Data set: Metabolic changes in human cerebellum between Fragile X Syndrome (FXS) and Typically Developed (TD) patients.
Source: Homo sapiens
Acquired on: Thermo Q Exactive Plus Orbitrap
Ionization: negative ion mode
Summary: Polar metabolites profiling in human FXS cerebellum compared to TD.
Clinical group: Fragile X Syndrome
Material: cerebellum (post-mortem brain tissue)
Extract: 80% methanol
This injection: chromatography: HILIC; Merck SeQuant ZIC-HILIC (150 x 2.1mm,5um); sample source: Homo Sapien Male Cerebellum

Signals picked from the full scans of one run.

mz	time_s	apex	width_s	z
146.024	144	2.4e5	20	-
917.481	146	8.3e5	7	2
931.497	146	2.8e5	9	2
202.108	146	2.5e5	6	-
708.350	146	2.3e5	7	3
107.035	147	8.2e5	6	-
145.051	147	5.4e5	6	-
131.035	147	2.2e5	6	-
148.051	147	2.2e5	6	-
133.991	150	2.4e5	60	-
80.964	152	2.6e5	18	-
129.091	153	3.8e5	9	-
94.979	156	2.6e5	9	-
129.091	162	4.1e5	9	-
89.023	162	2.5e5	35	-
106.040	163	2.5e6	9	1
107.035	163	7.8e5	6	-
145.051	163	4.9e5	7	1
132.056	163	4.9e5	9	1
109.040	163	4.7e5	10	-
83.024	163	3.4e5	6	-
131.035	163	2.7e5	6	-
171.067	163	2.5e5	6	-
91.029	163	2.5e5	9	-
157.051	163	2.4e5	6	-
120.056	163	2.4e5	9	-
148.051	163	2.3e5	9	-
134.035	163	2.3e5	7	-
130.040	163	2.2e5	6	-
186.078	163	2.1e5	6	-
136.051	163	1.9e5	9	-
159.067	163	1.9e5	6	-
91.021	165	2.8e5	25	-
146.965	168	5.2e5	138	-
129.091	169	3.8e5	6	-
107.035	172	3.8e5	7	1
80.964	172	2.5e5	12	-
94.979	174	2.7e5	7	-
121.028	175	2.0e5	22	-
89.023	177	2.5e5	15	-
93.033	178	1.2e6	22	-
129.091	178	4.2e5	13	-
91.021	178	2.4e5	7	-
94.979	184	2.8e5	7	-
80.964	184	2.4e5	7	-
129.091	187	4.4e5	12	-
107.035	187	3.7e5	6	-
94.979	188	2.7e5	6	-
84.008	190	1.9e5	29	-
121.028	194	3.0e5	38	-
91.021	196	2.2e5	21	-
190.054	197	5.6e5	29	1
94.979	197	2.9e5	10	-
117.928	197	2.5e5	28	-
143.107	197	2.5e5	22	-
89.023	199	2.6e5	47	-
107.035	200	6.8e5	4	-
129.091	200	4.0e5	4	-
133.991	200	2.1e5	18	-
117.055	200	2.1e5	10	-
106.040	202	2.3e6	18	1
83.024	202	5.1e5	12	-
109.040	202	5.1e5	18	1
132.056	202	4.6e5	12	1
145.051	202	3.7e5	12	-
91.029	202	2.4e5	16	-
93.033	203	1.2e6	13	-
84.008	203	2.0e5	25	-
94.979	206	3.0e5	6	-
107.035	209	5.9e5	6	1
129.091	209	4.5e5	15	-
183.066	213	3.9e5	12	1
107.035	218	7.5e5	4	-
132.056	218	5.2e5	7	1
145.051	218	4.1e5	6	-
129.091	219	4.0e5	9	-
91.021	219	2.0e5	38	-
134.894	222	3.1e5	13	-
80.964	222	2.6e5	10	-
129.091	225	4.1e5	6	-
133.991	225	2.2e5	18	-
106.040	226	2.4e6	6	-
134.894	226	3.5e5	23	-
131.035	226	2.0e5	6	-
93.033	229	1.1e6	25	-
133.991	229	2.1e5	23	-
106.040	235	3.3e6	9	1
107.035	235	9.7e5	6	-
109.040	235	6.9e5	9	-
83.024	235	6.7e5	7	-
145.051	235	6.6e5	9	1
132.056	235	6.1e5	4	-
131.035	235	3.6e5	6	-
91.029	235	3.4e5	7	-
148.051	235	3.1e5	9	-
134.035	235	3.0e5	9	-
120.056	235	2.8e5	9	-
171.067	235	2.8e5	9	-
136.051	235	2.7e5	9	-
92.024	235	2.6e5	9	-
163.062	235	2.6e5	9	-
157.051	235	2.5e5	9	-
186.078	235	2.3e5	9	-
159.067	235	2.3e5	9	-
105.045	235	2.2e5	6	-
130.040	235	2.2e5	7	-
121.051	235	2.0e5	9	-
175.062	235	1.9e5	9	-
80.964	237	2.7e5	19	-
111.019	238	4.9e5	6	-
117.928	240	3.0e5	42	-
111.019	243	6.3e5	7	1
94.979	243	3.2e5	7	-
129.091	244	4.2e5	13	-
107.035	245	1.0e6	6	-
157.051	245	3.0e5	6	-
130.040	245	3.0e5	6	-
159.067	245	2.6e5	6	-
118.040	245	2.5e5	6	-
105.045	245	2.1e5	9	-
103.039	247	1.9e5	6	-
134.894	250	3.7e5	6	-
103.039	251	3.4e5	4	-
117.928	253	3.3e5	10	-
121.028	253	2.0e5	18	-
83.024	254	4.2e5	6	-
94.979	254	3.0e5	6	-
107.035	256	8.0e5	4	-
103.039	256	3.3e5	7	1
106.040	259	2.9e6	10	-
134.894	260	4.1e5	28	-
171.067	260	3.2e5	13	-
186.078	260	2.8e5	12	-
130.040	260	2.8e5	12	-
159.067	260	2.3e5	12	-
118.040	260	2.3e5	9	-
105.045	260	2.3e5	9	-
133.051	260	2.2e5	12	-
90.008	260	2.1e5	184	-
107.035	262	1.4e6	7	1
83.024	262	1.0e6	4	-
145.051	262	9.9e5	12	-
109.040	262	8.8e5	12	1
132.056	262	7.5e5	13	1
91.029	262	4.6e5	12	-
131.035	262	4.1e5	12	-
92.024	262	3.9e5	6	-
148.051	262	3.8e5	12	-
134.035	262	3.8e5	12	-
136.051	262	3.8e5	12	-
120.056	262	3.7e5	12	-
157.051	262	3.6e5	12	-
82.029	262	3.5e5	6	-
163.062	262	3.1e5	12	-
122.035	262	3.0e5	12	-
121.051	262	2.7e5	12	-
107.043	262	2.5e5	12	-
189.033	262	2.5e5	15	1
124.051	262	2.5e5	12	-
150.066	262	2.4e5	12	-
107.024	262	2.4e5	7	-
123.055	262	2.4e5	13	-
175.062	262	2.1e5	12	-
162.066	262	2.0e5	13	-
147.067	262	2.0e5	12	-
111.055	262	2.0e5	6	-
82.040	262	1.9e5	6	-
93.033	263	1.2e6	18	-
107.035	264	3.9e5	6	-
94.979	264	3.4e5	7	-
132.011	264	3.1e5	13	-
146.024	266	2.4e5	41	-
129.091	267	4.5e5	10	-
84.008	267	2.0e5	28	-
107.035	269	8.7e5	6	-
131.035	269	2.0e5	7	-
94.979	270	3.4e5	6	-
93.033	272	1.2e6	10	-
318.029	272	2.5e5	18	1
84.008	273	2.1e5	6	-
218.103	275	1.1e6	20	-
94.979	275	3.7e5	4	-
80.964	275	2.6e5	13	-
91.021	275	2.0e5	95	-
166.053	281	1.3e6	53	-
112.050	281	5.9e5	10	1
133.991	281	2.2e5	34	-
80.964	282	2.6e5	23	-
106.040	283	2.3e6	6	-
107.035	283	7.9e5	6	-
145.051	283	5.1e5	6	-
91.029	283	2.5e5	6	-
120.056	283	2.4e5	6	-
111.019	283	2.3e5	6	-
157.051	283	2.2e5	6	-
130.040	283	2.1e5	6	-
94.979	286	3.6e5	12	-
146.024	288	2.3e5	28	-
133.991	289	2.5e5	7	-
243.062	291	6.8e5	12	-
